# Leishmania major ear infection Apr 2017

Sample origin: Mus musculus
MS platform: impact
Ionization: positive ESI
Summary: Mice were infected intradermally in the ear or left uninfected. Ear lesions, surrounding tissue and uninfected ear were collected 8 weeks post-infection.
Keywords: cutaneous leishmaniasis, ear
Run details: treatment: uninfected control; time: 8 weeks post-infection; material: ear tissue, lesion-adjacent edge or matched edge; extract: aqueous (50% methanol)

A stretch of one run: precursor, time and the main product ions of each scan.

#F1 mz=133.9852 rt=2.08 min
        ProductMz RelativeIntensity
          133.986               999
          124.980               488
          123.011               146
          116.934               233
          115.973               122
          104.003               454
           97.005               245
           95.000               161
           86.965               108
           78.995               211

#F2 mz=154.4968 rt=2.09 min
        ProductMz RelativeIntensity
          149.999                88
          142.990               999
          140.989                88
          135.946               151
          134.991                90
          134.950               108
          133.984               567
          104.002               210
           90.956               120
           78.994                99

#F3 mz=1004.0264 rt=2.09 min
        ProductMz RelativeIntensity
          944.992               244
          943.989               999
          922.141               103
          922.005               265
          121.994                88
           86.102               194
           85.091               205
           84.967               648
           84.087               760
           83.067               100

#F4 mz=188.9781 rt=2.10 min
        ProductMz RelativeIntensity
          182.993               108
          176.981               121
          146.065               200
          138.004               134
          134.946               165
          121.972               197
          120.985               162
          102.976               210
           90.953               111
           84.968               999

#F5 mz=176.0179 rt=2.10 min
        ProductMz RelativeIntensity
          170.965               196
          156.969               186
          153.966               140
          147.002               119
          140.962               164
          134.954               145
          102.978               239
          100.998               179
           86.981               143
           84.968               999

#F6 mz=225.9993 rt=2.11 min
        ProductMz RelativeIntensity
          202.982               284
          193.001               394
          184.973               614
          174.988               999
          170.970               406
          166.967               216
          156.979               212
          135.948               216
          134.947               436
           84.965               402

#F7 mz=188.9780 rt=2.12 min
        ProductMz RelativeIntensity
          188.978               129
          159.009               104
          144.004               115
          140.990               109
          138.140               104
          133.022               107
          118.955               115
          102.976               384
           98.968                90
           84.967               999

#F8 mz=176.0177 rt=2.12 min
        ProductMz RelativeIntensity
          158.971               176
          157.967               169
          156.971               325
          152.958               325
          149.017               287
          144.004               214
          102.981               180
           97.015               221
           90.954               218
           84.967               999

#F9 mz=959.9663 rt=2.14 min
        ProductMz RelativeIntensity
          959.962               999
          957.979               190
          922.012               265
          790.003                88
          677.969               255
          625.030                88
          565.961               170
          521.312                88
          175.990                85
          140.080                98

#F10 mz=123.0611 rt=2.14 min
        ProductMz RelativeIntensity
          123.061               999
          113.007                68
          104.004               439
           96.051               252
           95.063                53
           93.027                57
           90.952                74
           80.057               566
           80.035                53
           78.041                47

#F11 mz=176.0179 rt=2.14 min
        ProductMz RelativeIntensity
          170.970               277
          158.974               185
          156.969               369
          152.955               168
          134.952               211
          116.938               195
          100.998               214
           97.013               175
           84.968               999
           74.975               175

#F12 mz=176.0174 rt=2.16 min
        ProductMz RelativeIntensity
          166.961               247
          158.974               226
          156.972               512
          147.004               134
          138.959               177
          134.945               201
          130.105               180
          102.977               413
           90.949               134
           84.966               999

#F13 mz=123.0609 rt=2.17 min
        ProductMz RelativeIntensity
          123.061               999
          106.983                86
          106.973                86
          105.075               121
           97.004               114
           96.049               233
           87.001               104
           80.057               741
           79.007               114
           78.043               230

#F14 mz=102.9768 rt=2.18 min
        ProductMz RelativeIntensity
          102.978               158
           88.030               166
           85.970                76
           84.967               999

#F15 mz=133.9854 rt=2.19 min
        ProductMz RelativeIntensity
          133.985               999
          124.977               260
          123.019                80
          121.998                52
          116.937                90
          115.978               130
          106.969               161
          104.002               382
           97.012               181
           78.992                80

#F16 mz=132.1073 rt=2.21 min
        ProductMz RelativeIntensity
          124.979               272
          115.976               161
          113.006               107
          105.999               218
          104.003               999
           97.000               155
           94.998               259
           86.104               313
           85.992               113
           84.967               632

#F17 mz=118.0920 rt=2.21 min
        ProductMz RelativeIntensity
          118.094               279
          105.003                73
          104.002               999
           97.000               151
           94.998               151
           94.033                53
           87.027                61
           85.992               235
           77.986                59
           76.986                69

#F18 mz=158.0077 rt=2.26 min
        ProductMz RelativeIntensity
          152.954               132
          143.990               110
          142.991               999
          133.987               177
          125.006               321
          107.000               253
           98.983               108
           97.014               654
           90.956               155
           79.005               634

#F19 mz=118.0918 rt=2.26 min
        ProductMz RelativeIntensity
          118.093               999
          113.021               122
          113.007               115
          104.005               366
           97.001               207
           92.019               115
           91.061                91
           84.024               112
           78.999               132
           76.989               115

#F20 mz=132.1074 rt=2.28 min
        ProductMz RelativeIntensity
          112.991               169
          104.013               117
          102.978               195
          102.919                91
           99.007               113
           93.026               135
           87.090               113
           86.103               999
           86.009               130
           84.970               378

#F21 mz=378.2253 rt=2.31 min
        ProductMz RelativeIntensity
          181.106               179
          136.081               332
          129.109               370
          120.087               144
          119.055               110
          112.095               130
          110.078               300
           86.103               438
           84.088               999
           84.050               106

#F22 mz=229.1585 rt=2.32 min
        ProductMz RelativeIntensity
          183.120               107
          181.947               143
          174.988               107
          138.972               105
          122.079                92
          116.070               115
          110.078               127
           97.003               140
           86.104               627
           84.051               999

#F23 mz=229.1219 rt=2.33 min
        ProductMz RelativeIntensity
          176.992               133
          136.957                99
          118.947               172
          116.076               386
           90.956                98
           86.103               531
           85.051               121
           84.966                89
           84.088               174
           84.051               999

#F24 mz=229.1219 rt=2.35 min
        ProductMz RelativeIntensity
          229.123               149
          183.117               188
          141.963                74
          138.098                74
          131.977               109
          116.078               205
          105.943               100
           86.104               427
           84.087               155
           84.052               999

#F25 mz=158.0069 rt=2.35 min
        ProductMz RelativeIntensity
          142.992               301
          139.003               116
          133.984               266
          125.009               266
          116.986               245
          116.082               147
          106.998               224
           97.015               999
           81.044               172
           79.002               424

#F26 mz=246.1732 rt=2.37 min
        ProductMz RelativeIntensity
          246.174               148
          187.101                40
          129.081                40
           86.104                79
           86.039                52
           85.036               999
           84.087               101

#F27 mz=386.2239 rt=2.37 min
        ProductMz RelativeIntensity
          147.120               189
          130.093               122
          129.108               551
          120.085               194
          110.077               421
          102.061               129
           87.061               114
           86.104               843
           84.088               999
           84.052               528

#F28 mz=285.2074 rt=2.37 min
        ProductMz RelativeIntensity
          244.167               144
          130.092               136
          129.109               118
          121.091               112
          110.077               303
           95.066               148
           86.104               999
           84.089               463
           83.067               187
           81.053               114

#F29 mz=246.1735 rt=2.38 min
        ProductMz RelativeIntensity
          246.174               109
           86.104               188
           85.036               999

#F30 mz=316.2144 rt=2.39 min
        ProductMz RelativeIntensity
          316.213               321
          128.112               118
          123.123                91
          115.045               148
          110.077               119
          102.098               999
           86.104               119
           84.088               384
           81.077               196
           79.061                95

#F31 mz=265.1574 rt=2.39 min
        ProductMz RelativeIntensity
          210.090                78
          130.069                70
          121.091               129
          120.087               999
          107.052                60
          105.049                66
          103.060               287
           91.061               114
           86.102               122
           84.088               197

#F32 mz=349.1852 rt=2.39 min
        ProductMz RelativeIntensity
          349.185               999
          136.083                59
          130.094                43
          129.111               142
          120.087               217
          110.075               171
           88.046                68
           86.103                78
           84.088               316
           84.051               125

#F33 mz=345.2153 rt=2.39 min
        ProductMz RelativeIntensity
          345.215               442
          130.093               221
          120.084               339
          114.110               230
          110.077               518
           89.068               209
           88.048               215
           86.104               793
           84.087               999
           84.052               260

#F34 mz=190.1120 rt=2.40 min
        ProductMz RelativeIntensity
          162.060               999
          144.109               325
          134.066               125
          131.049               128
          116.056               215
          114.135               101
          110.073                81
           95.066               113
           83.070               170
           79.009                92

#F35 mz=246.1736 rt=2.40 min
        ProductMz RelativeIntensity
          246.171               131
          187.098                57
          110.078                67
           86.103               424
           86.039               118
           85.036               999
           84.089                58

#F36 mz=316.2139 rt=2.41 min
        ProductMz RelativeIntensity
          316.215               337
          128.113               107
          123.124               207
          115.044               144
          110.077               150
          102.098               999
           86.104               223
           84.089               562
           81.078               668
           79.062               168

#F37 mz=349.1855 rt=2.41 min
        ProductMz RelativeIntensity
          349.189               999
          175.122                92
          145.056               121
          136.082               119
          129.108               170
          120.087               354
          110.078               289
           86.104               629
           85.038               107
           84.087               475

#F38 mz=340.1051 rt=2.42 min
        ProductMz RelativeIntensity
          340.106               111
          165.079               148
          164.075               999
          162.060               728
          144.052                73
          122.066               158
          116.056                70
          113.029               110
          101.030                73
           85.035               192

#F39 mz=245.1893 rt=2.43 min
        ProductMz RelativeIntensity
          223.037                81
          146.048                75
          113.120                75
          110.066                89
           95.096                77
           91.065               129
           87.105               159
           86.104               837
           85.036               999
           84.088               182

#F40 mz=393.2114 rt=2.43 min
        ProductMz RelativeIntensity
          393.211               999
          159.097                93
          136.081               109
          129.107               155
          120.086               508
          110.077               265
           91.062                86
           86.104               335
           84.088               521
           84.051               277

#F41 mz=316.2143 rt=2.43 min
        ProductMz RelativeIntensity
          242.074               223
          146.986               197
          123.125               233
          120.087               230
          116.076               200
          115.045               151
          102.097               999
           86.103               562
           84.089               815
           81.077               339

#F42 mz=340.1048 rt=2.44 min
        ProductMz RelativeIntensity
          340.108               137
          229.158               187
          164.077               999
          163.060               124
          162.060               849
          122.066               418
          120.087               111
          116.055               167
          101.031               129
           84.089               157

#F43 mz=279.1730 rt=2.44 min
        ProductMz RelativeIntensity
          279.169                94
          128.980                82
          121.087                77
          120.086               999
          103.061                79
           96.990               121
           91.062               114
           88.029               109
           86.103               683
           79.063                68

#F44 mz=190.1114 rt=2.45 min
        ProductMz RelativeIntensity
          162.065               123
          151.179               100
          147.064               113
          146.066               999
          144.102                80
          135.076                86
          132.050               185
          128.057               314
           91.061               111
           79.029                90

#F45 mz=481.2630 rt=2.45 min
        ProductMz RelativeIntensity
          481.263               999
          223.026                45
          129.107                88
          120.087               232
          110.077               142
           98.067                75
           86.103               275
           84.087               331
           84.053               208
           83.067                45

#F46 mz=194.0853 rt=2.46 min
        ProductMz RelativeIntensity
          147.068               114
           92.064               108
           91.061               999
           76.046                48

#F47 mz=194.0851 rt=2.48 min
        ProductMz RelativeIntensity
          151.101                60
          150.093               114
          147.068                89
          108.085                41
          107.056               135
           92.066                80
           91.061               999
           76.048                47

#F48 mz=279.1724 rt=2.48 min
        ProductMz RelativeIntensity
          250.040                66
          186.930                84
          185.930                85
          166.093                74
          146.988                83
          121.092                74
          120.086               999
          103.060               190
           86.106               106
           84.051               160

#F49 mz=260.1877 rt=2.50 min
        ProductMz RelativeIntensity
          238.997               101
          235.951               164
          201.117               150
          176.071               101
          130.069               124
          109.073               104
           86.040               107
           85.035               999
           84.089               204
           81.076                95

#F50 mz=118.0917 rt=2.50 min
        ProductMz RelativeIntensity
          118.093               999
           97.004               419
           94.997                78
           94.948                37
           91.063                68
           89.002               102
           79.062               112
           78.994               167
           76.940                78

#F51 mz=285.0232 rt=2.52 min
        ProductMz RelativeIntensity
          285.025                66
          156.016               278
          130.024                64
          110.068               127
          108.050               774
           93.061                46
           92.057               999
           80.056               100

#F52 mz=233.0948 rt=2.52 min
        ProductMz RelativeIntensity
          205.020               131
          191.950               122
          174.985               126
          169.067               148
          163.983               131
          130.070               999
          124.121               245
          117.048               131
           88.085               122
           82.069               126

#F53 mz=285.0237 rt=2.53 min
        ProductMz RelativeIntensity
          285.026                68
          156.017               264
          130.023               125
          110.067               158
          108.051               818
           93.059                57
           92.056               999
           80.057               113

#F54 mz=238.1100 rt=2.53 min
        ProductMz RelativeIntensity
          213.923                85
          177.108                70
          169.941               101
          130.069                74
          124.043               103
          121.088                71
          120.087               999
          118.058                98
          103.061               201
           81.076                84

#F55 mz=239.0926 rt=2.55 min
        ProductMz RelativeIntensity
          239.092               240
          201.907                68
          192.110               111
          166.102                82
          130.075                76
          120.087               999
          103.060               215
          102.977                66
           93.078                82
           91.062               109

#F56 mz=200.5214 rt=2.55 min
        ProductMz RelativeIntensity
          194.994               719
          176.984               999
          174.990               578
          158.974               237
          108.051               318
           97.013               318
           92.057               402
           90.954               276
           79.064               191
           74.938               295

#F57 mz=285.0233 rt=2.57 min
        ProductMz RelativeIntensity
          285.024                43
          156.016               248
          130.023                50
          110.066               124
          108.051               716
           93.060                50
           92.056               999
           80.057               132

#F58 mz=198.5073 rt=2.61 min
        ProductMz RelativeIntensity
          194.994               391
          187.001               441
          176.985               216
          175.974               320
          174.982               999
          173.001               570
          152.999               196
          125.006               275
          116.979               179
           79.004               183

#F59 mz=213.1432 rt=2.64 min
        ProductMz RelativeIntensity
          184.139               136
          149.076               145
          142.995               136
          133.983               179
          133.076               170
          130.051               204
          129.054               217
           94.071               136
           84.967               999
           79.028               217

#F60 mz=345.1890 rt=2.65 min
        ProductMz RelativeIntensity
          345.193               999
          273.169               640
          271.160               136
          207.978               152
          194.954               105
          161.053               108
          157.017               111
          109.075               118
           86.106               192
           84.053               102

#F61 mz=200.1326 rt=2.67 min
        ProductMz RelativeIntensity
          194.997               487
          186.998               414
          176.987               536
          174.991               426
          164.001               426
          158.977               573
           97.107               402
           97.017               999
           91.005               402
           76.046               682

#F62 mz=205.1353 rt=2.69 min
        ProductMz RelativeIntensity
          205.136               999
          198.016               178
          181.062               137
          178.128               137
          146.014               144
          132.050               153
          110.065               244
          108.050               237
           92.055               247
           77.016               150

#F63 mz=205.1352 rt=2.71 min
        ProductMz RelativeIntensity
          205.135               999
          198.024                38
          196.138                42
          178.126               374
          172.950                35
          167.063                43
          151.031                40
          116.972                40
           92.052                45
           84.969                72

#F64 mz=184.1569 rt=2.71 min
        ProductMz RelativeIntensity
          156.144               999
          154.969               186
          142.990               579
          133.996               134
          118.973               204
          102.100               219
          100.081               330
           86.014               160
           85.071               353
           82.073               145

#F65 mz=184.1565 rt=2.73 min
        ProductMz RelativeIntensity
          174.986                96
          156.145               999
          142.985               240
          126.979                77
          116.976               105
          113.968               132
          102.102               123
          102.023                88
           85.073               263
           84.087                94

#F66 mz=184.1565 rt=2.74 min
        ProductMz RelativeIntensity
          166.968               212
          157.149               368
          156.142               999
          132.998               212
          116.979               383
          103.002               161
          100.083               313
           95.017               151
           85.072               535
           83.094               151

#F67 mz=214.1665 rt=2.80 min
        ProductMz RelativeIntensity
          204.950               125
          187.098               122
          175.042               171
          162.965               140
          142.994               194
          125.992               129
          102.973               239
           84.968               999
           79.033               220
           77.011               125

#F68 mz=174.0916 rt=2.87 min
        ProductMz RelativeIntensity
          159.988               131
          155.001               114
          151.076               216
          150.020               146
          122.030               155
          119.098               161
          105.073               114
           97.015               164
           95.016               999
           86.011               400

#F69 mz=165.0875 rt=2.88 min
        ProductMz RelativeIntensity
          142.069                88
          120.989               330
          116.971                85
          102.976                94
          100.029                76
           95.016               266
           90.956               103
           84.967               999
           81.082                79
           79.029                82

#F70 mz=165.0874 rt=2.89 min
        ProductMz RelativeIntensity
          120.086               175
          117.075               127
          115.974               135
          107.067               143
          103.998               115
          103.060               267
          102.980               259
           95.015               518
           86.017               159
           84.967               999

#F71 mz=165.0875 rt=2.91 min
        ProductMz RelativeIntensity
          152.987                91
          142.986                75
          142.075                77
          138.951                75
          125.996                72
          120.086               111
          106.036                73
          102.978               165
           95.014               183
           84.966               999

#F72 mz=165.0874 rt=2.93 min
        ProductMz RelativeIntensity
          142.988               228
          138.997               179
          134.004                90
          120.988               114
          120.089                98
          107.069                98
           96.015               117
           95.015               459
           91.061                81
           84.965               999

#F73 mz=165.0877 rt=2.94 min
        ProductMz RelativeIntensity
          142.986               113
          142.075                93
          141.012                93
          134.983               136
          120.036               105
          103.014                93
          102.976               421
           86.011               183
           84.967               999
           79.030               113

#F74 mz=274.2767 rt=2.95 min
        ProductMz RelativeIntensity
          274.276               999
          256.269               143
          252.965                54
          234.954               229
          207.951                89
          175.005                60
          120.990                60
           91.066                54
           88.083               226
           81.079                94

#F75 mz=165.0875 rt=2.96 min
        ProductMz RelativeIntensity
          144.987                97
          144.001               124
          141.980                94
          138.992               137
          136.940               113
          105.955                94
          102.976               256
           95.013               425
           84.967               999
           77.996               137

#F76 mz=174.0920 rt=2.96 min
        ProductMz RelativeIntensity
          169.015                66
          149.978                93
          132.010                96
          130.936                60
          123.967                62
           99.011               145
           98.021                73
           97.014                66
           95.016               999
           86.011               218

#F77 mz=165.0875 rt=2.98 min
        ProductMz RelativeIntensity
          138.997               117
          116.973                97
          114.918                85
          114.048               142
          105.050               106
          102.976               230
           95.016               457
           84.966               999
           79.062               108
           78.882                88

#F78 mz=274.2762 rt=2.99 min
        ProductMz RelativeIntensity
          274.278               999
          234.950               739
          205.041               140
          173.010               285
          168.986               210
          158.930               140
          100.083               145
           88.082               301
           87.056               145
           84.965               136

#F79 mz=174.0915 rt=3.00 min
        ProductMz RelativeIntensity
          160.077               169
          151.073               385
          142.992               185
          122.025               313
           99.011               213
           95.015               999
           86.010               650
           81.000               377
           79.030               189
           77.005               273

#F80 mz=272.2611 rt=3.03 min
        ProductMz RelativeIntensity
          255.257               188
          254.252               999
          224.242               192
           95.092               274
           91.063               174
           83.092               134
           82.072               434
           81.077               335
           80.058               161
           79.062               373

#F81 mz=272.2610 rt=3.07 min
        ProductMz RelativeIntensity
          254.254               999
          236.241               183
          157.015               210
          138.984               133
           95.093               408
           91.065               488
           83.059               130
           82.072               313
           81.078               141
           79.061               572

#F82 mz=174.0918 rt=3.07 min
        ProductMz RelativeIntensity
          151.076               201
          150.979               153
          134.985               141
          133.069               128
          127.003                87
          122.023               135
           95.016               999
           86.010               259
           79.028               239
           77.010                95

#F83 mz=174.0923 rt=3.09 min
        ProductMz RelativeIntensity
          152.992               119
          150.979               114
          142.071                88
          127.005                98
          122.024               168
          104.022               130
           99.012               127
           95.015               999
           86.008               135
           81.002                85

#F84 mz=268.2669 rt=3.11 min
        ProductMz RelativeIntensity
          268.266               999
          250.255               140
          238.257               126
          210.924               151
          192.911               106
          150.977               100
          105.046                98
           97.108               126
           83.092               184
           82.074               173

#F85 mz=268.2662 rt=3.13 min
        ProductMz RelativeIntensity
          268.266               999
          238.254               276
          192.914               134
           97.111               118
           86.068               163
           83.094               163
           83.056               148
           82.072               344
           81.076               266
           79.061               165

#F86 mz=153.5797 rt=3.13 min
        ProductMz RelativeIntensity
          151.078               177
          143.033               145
          123.048               136
          119.053               150
          118.072               182
           95.093               154
           95.016               999
           90.960               191
           86.011               145
           79.062               127

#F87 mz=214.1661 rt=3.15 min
        ProductMz RelativeIntensity
          117.081               296
          102.975               214
           99.069               176
           97.053               184
           95.021               197
           84.965               412
           79.030               999
           77.050               339
           77.014               249
           75.034               219

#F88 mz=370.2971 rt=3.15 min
        ProductMz RelativeIntensity
          370.297               337
          311.227               107
          216.984                47
          184.960                47
          144.110                52
           93.078                48
           86.039                74
           85.035               999

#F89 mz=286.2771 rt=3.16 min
        ProductMz RelativeIntensity
          270.284               113
          269.271               156
          268.267               999
          238.258               281
          105.076               120
           91.061               136
           86.066               171
           82.073               256
           81.078               207
           79.062               679

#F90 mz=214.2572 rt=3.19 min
        ProductMz RelativeIntensity
          214.255               562
          194.071               338
          158.050               177
          129.049               177
          125.993               260
          114.031               224
          102.976               390
           95.024               172
           84.967               999
           79.028               354

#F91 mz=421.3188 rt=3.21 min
        ProductMz RelativeIntensity
          421.318               102
          394.270                77
          377.264               211
          376.261               999
          302.189               122
          293.196                73
          292.206               143
          209.133               130
          208.149                80
          125.077                81

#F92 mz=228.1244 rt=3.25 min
        ProductMz RelativeIntensity
          226.121               203
          218.072               169
          217.117               999
          216.050               172
          209.105               231
          194.075               531
          192.094               145
          176.065               537
          158.053               161
          118.972               140

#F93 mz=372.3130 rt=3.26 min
        ProductMz RelativeIntensity
          372.315               241
          302.190               179
          292.204               230
          275.180               206
          218.131               177
          209.132               236
          208.147               205
          125.077               355
          124.093               126
           85.036               999

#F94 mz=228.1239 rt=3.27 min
        ProductMz RelativeIntensity
          218.077               331
          217.119               945
          210.103               199
          200.064               179
          199.042               219
          194.074               999
          176.062               331
          158.052               236
          118.973               192
           74.981               175

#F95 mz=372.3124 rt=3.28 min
        ProductMz RelativeIntensity
          372.310               140
          302.187               146
          292.205                96
          275.177               145
          218.132                62
          209.132               102
          191.119                63
          125.076               201
           85.035               999
           84.088                70

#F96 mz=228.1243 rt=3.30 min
        ProductMz RelativeIntensity
          218.073               240
          217.116               999
          198.041               279
          197.102               270
          194.074               397
          176.065               423
          158.050               297
          133.136               209
          118.973               196
          116.976               196

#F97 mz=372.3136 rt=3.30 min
        ProductMz RelativeIntensity
          372.316               259
          313.239               107
          302.188               233
          292.206               161
          275.175               140
          218.130                87
          209.133               277
          125.078               195
          124.092                96
           85.036               999

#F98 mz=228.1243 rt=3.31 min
        ProductMz RelativeIntensity
          218.069               446
          217.118               999
          212.014               338
          209.099               297
          200.071               263
          199.040               270
          194.074               614
          194.003               263
          176.067               364
          131.983               270

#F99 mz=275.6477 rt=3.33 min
        ProductMz RelativeIntensity
          252.963               304
          199.945               255
          184.081               263
          163.156               300
          121.108               308
          109.108               201
           95.093               999
           95.050               206
           81.077               896
           79.063               481

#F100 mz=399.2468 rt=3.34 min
        ProductMz RelativeIntensity
          399.247               526
          144.107                45
           86.038                70
           85.035               999

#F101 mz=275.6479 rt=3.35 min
        ProductMz RelativeIntensity
          261.227               209
          190.972               255
          125.006               215
          119.090               274
          104.111               344
           95.092               999
           93.079               203
           91.059               209
           81.077               498
           79.061               418

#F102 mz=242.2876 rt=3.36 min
        ProductMz RelativeIntensity
          242.287               999
          162.927                51
          134.021                68
          131.006                44
          130.053                58
          127.041                60
          120.097                80
           99.126                74
           85.108               111
           84.968                97

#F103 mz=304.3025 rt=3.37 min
        ProductMz RelativeIntensity
          304.302               177
          212.242               181
           92.065                59
           91.061               999

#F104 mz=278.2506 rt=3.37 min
        ProductMz RelativeIntensity
          190.967               308
          172.958               315
          154.949               308
          125.005               291
          107.091               253
          104.115               519
           95.092               807
           86.103               604
           81.076               999
           79.062               355

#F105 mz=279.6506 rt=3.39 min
        ProductMz RelativeIntensity
          216.983               504
          198.974               461
          190.966               666
          184.076               705
          172.957               810
          154.947               679
          125.006               548
          104.114               709
           86.104               999
           81.077               503

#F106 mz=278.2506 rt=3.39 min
        ProductMz RelativeIntensity
          216.982               510
          190.968               566
          184.079               999
          172.959               410
          154.948               425
          136.938               443
          125.005               517
          104.113               604
           95.093               378
           81.077               626

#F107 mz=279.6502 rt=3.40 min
        ProductMz RelativeIntensity
          216.982               380
          198.971               323
          190.967               668
          184.077               803
          172.957               604
          154.948               552
          136.936               329
          125.005               541
          104.113               999
           86.104               780

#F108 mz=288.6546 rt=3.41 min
        ProductMz RelativeIntensity
          216.982               451
          190.966               461
          184.076               675
          172.957               561
          154.946               572
          136.936               609
          125.006               556
          104.113               999
           91.060               406
           86.102               480

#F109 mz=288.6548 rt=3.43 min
        ProductMz RelativeIntensity
          216.981               544
          190.967               806
          184.078               999
          172.956               509
          154.948               266
          125.008               457
          104.113               919
           91.062               288
           86.102               459
           81.078               229

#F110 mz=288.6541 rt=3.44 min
        ProductMz RelativeIntensity
          216.983               225
          190.967               780
          184.077               999
          172.956               642
          154.946               652
          136.938               455
          125.004               331
          118.926               260
          104.114               822
           86.103               615

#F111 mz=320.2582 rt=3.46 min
        ProductMz RelativeIntensity
          320.256               999
          318.239               224
          290.024               114
          276.039                88
          190.967               200
          190.927               118
          149.018               118
          133.076                95
          104.110               129
           86.102               112

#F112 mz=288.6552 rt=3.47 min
        ProductMz RelativeIntensity
          228.983               193
          216.982               387
          190.966               614
          184.079               766
          172.957               335
          154.947               370
          136.937               371
          125.005               270
          104.114               999
           86.104               403

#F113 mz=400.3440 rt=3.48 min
        ProductMz RelativeIntensity
          400.344               300
          398.244               414
          341.272                42
          144.107                42
           85.036               999

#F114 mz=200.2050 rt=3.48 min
        ProductMz RelativeIntensity
          200.206               999
          194.998                97
          176.983                95
          132.960                42
          116.111                54
          109.965                44
          102.096               103
          100.080                51
           95.090                90
           88.083               254

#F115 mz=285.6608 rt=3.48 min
        ProductMz RelativeIntensity
          216.982               297
          198.970               255
          190.967               519
          184.077               999
          172.958               346
          154.943               247
          136.936               330
          125.007               409
          104.113               810
           86.104               834

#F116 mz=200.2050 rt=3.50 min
        ProductMz RelativeIntensity
          200.207               999
          176.985               163
          175.975               137
          169.976                77
          140.966                83
          116.113                72
          102.097               106
          100.085                80
           98.068                77
           88.083               150

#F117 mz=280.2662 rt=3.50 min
        ProductMz RelativeIntensity
          190.966               490
          184.078               526
          172.958               999
          154.947               741
          136.938               776
          118.927               390
          104.114               424
           95.091               283
           86.103               455
           81.077               424

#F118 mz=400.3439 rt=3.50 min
        ProductMz RelativeIntensity
          400.346               150
          398.243               909
          341.276                56
           86.039                79
           85.036               999
